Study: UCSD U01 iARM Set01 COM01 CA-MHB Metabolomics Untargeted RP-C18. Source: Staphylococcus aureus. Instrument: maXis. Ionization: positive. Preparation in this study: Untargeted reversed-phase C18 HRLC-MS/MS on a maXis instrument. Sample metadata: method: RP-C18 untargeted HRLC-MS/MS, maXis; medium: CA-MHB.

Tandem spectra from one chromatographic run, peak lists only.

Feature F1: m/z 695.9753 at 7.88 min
strong (>30%): 693.4883 675.4362 117.0953 87.0496

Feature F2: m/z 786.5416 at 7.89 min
strong (>30%): 786.5440
weak (<5%): 784.1835 371.2320 233.1777 215.1516 175.1370 117.0955

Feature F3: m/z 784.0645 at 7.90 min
strong (>30%): 233.1763 186.1299 175.1375 117.0953
medium (5-30%): 176.1386

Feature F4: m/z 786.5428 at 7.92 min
strong (>30%): 786.5428
medium (5-30%): 117.0960
weak (<5%): 313.2040 292.2293 233.1789 215.1483 186.1262 176.1373 175.1377 81.0384

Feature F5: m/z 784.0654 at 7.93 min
strong (>30%): 233.1777 186.1284 175.1369 117.0945
medium (5-30%): 679.4562 389.2539 371.2361 291.2181 215.1487 157.1048 99.0856 81.0391

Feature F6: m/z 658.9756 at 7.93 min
strong (>30%): 175.1351 157.1258

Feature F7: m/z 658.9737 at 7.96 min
strong (>30%): 640.9330 157.1275 136.0670 117.0982 99.0840

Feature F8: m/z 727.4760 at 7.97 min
strong (>30%): 727.4749
medium (5-30%): 87.0490
weak (<5%): 725.4968 704.9763 261.1730 203.1312 200.1255 99.0839

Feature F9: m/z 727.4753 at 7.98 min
strong (>30%): 727.4730
medium (5-30%): 87.0493
weak (<5%): 704.4919 417.2490

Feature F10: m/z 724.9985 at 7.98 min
strong (>30%): 87.0495
medium (5-30%): 704.9742 704.4648 685.4302 417.2408 200.1239 175.1380 145.0866

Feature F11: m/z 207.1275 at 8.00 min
strong (>30%): 165.1183 148.0911 83.0659
medium (5-30%): 150.0714 149.0961 124.0912 66.0394

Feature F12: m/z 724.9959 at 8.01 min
strong (>30%): 87.0498
medium (5-30%): 200.1222 133.0905
